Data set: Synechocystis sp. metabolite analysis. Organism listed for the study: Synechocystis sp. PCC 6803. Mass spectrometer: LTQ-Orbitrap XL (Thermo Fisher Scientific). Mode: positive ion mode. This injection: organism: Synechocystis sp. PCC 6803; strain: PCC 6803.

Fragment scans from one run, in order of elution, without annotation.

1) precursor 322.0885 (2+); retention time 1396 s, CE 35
130.050	85
175.071	15
235.180	100
257.077	6
257.567	28
258.068	4
284.572	23
285.074	5
290.573	11
308.091	8
339.055	4
340.063	33
353.058	4
385.085	90
386.087	11
387.048	6
439.095	7
514.126	40
515.129	8
568.137	5

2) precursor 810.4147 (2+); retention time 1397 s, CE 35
308.172	4
665.842	24
666.343	19
666.845	8
679.840	75
680.341	55
680.842	20
722.384	17
722.886	14
723.387	6
727.875	5
736.382	100
736.882	69
737.384	24
737.886	4
787.904	16
788.406	10
793.393	8
810.415	98
994.486	7
1065.523	14
1066.526	8
1164.591	34
1165.596	22
1166.598	7
1221.613	17
1222.616	13
1223.617	4

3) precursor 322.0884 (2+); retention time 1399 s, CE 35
130.050	62
175.071	10
235.180	100
257.077	4
257.567	22
284.572	17
290.573	8
308.091	6
340.063	24
385.085	67
386.088	8
439.095	5
514.127	30
515.130	6

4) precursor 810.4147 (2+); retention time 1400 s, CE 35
665.842	25
666.343	20
666.845	8
679.840	75
680.341	57
680.842	20
681.345	5
722.384	19
722.886	14
723.387	6
727.874	5
736.382	100
736.882	71
737.384	25
737.887	5
787.904	15
788.406	11
793.393	8
810.415	100
994.486	8
1065.522	15
1066.525	9
1164.591	36
1165.595	23
1166.598	8
1221.613	17
1222.617	13
1223.615	5

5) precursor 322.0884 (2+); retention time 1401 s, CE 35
130.050	66
175.071	11
235.180	100
257.077	4
257.567	23
284.572	18
285.074	4
290.573	10
308.091	7
340.063	27
385.085	73
386.088	9
439.095	5
514.127	33
515.129	6
568.138	4

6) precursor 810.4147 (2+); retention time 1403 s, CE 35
665.842	26
666.343	20
666.845	8
679.840	74
680.341	55
680.842	20
681.345	5
722.384	17
722.886	14
723.387	6
727.873	6
736.382	100
736.882	67
737.384	26
787.904	15
788.406	11
788.906	5
792.897	5
793.393	7
810.415	95
994.487	7
1065.523	15
1066.526	8
1164.591	35
1165.595	23
1166.599	8
1221.612	17
1222.618	13

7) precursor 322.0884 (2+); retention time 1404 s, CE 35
130.050	47
175.071	8
235.180	100
257.567	16
284.573	13
290.573	6
308.091	5
340.063	19
385.085	52
386.087	6
439.095	4
514.127	23
515.130	4

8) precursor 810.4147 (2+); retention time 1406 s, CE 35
665.842	23
666.343	20
666.845	8
679.840	71
680.341	55
680.842	20
722.384	18
722.886	15
723.388	5
727.874	6
736.382	100
736.882	67
737.384	26
737.886	5
787.904	16
788.406	10
792.897	4
793.393	7
810.415	95
994.486	8
1065.523	15
1066.526	8
1164.591	35
1165.595	22
1166.600	7
1221.613	17
1222.617	13
1223.620	5

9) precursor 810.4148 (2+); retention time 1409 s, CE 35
665.842	25
666.343	21
666.845	8
679.840	73
680.341	55
680.842	20
681.344	5
722.384	17
722.886	13
723.388	6
727.874	6
736.382	100
736.882	67
737.384	25
737.887	5
787.905	15
788.406	11
788.907	5
793.393	7
810.415	92
994.486	7
1065.522	15
1066.525	8
1164.591	34
1165.595	22
1166.598	8
1221.612	16
1222.618	12

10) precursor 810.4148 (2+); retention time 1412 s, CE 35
665.842	30
666.343	23
666.845	9
679.840	82
680.341	63
680.842	23
681.344	7
722.384	20
722.886	17
723.387	7
727.873	6
736.382	100
736.882	76
737.384	30
737.886	7
787.905	16
788.407	11
793.393	7
810.415	96
994.486	9
1065.523	17
1066.525	10
1164.591	42
1165.595	28
1166.599	10
1221.613	22
1222.617	16
1223.616	6

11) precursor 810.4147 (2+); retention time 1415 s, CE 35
665.842	28
666.343	23
666.845	9
679.840	79
680.341	62
680.842	23
681.344	6
722.384	19
722.886	15
723.387	7
727.874	6
736.382	100
736.882	76
737.384	30
737.887	6
787.904	15
788.406	12
793.394	7
810.415	81
994.486	8
1065.523	16
1066.526	10
1164.591	40
1165.595	26
1166.598	9
1221.613	20
1222.617	16
1223.616	6

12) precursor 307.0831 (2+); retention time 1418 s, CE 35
130.050	78
235.180	100
242.562	18
243.044	9
257.077	12
267.054	9
269.567	23
270.069	5
275.567	31
276.069	7
290.057	10
355.074	87
356.077	10
381.089	5
409.085	11
484.116	35
485.119	6
538.127	9
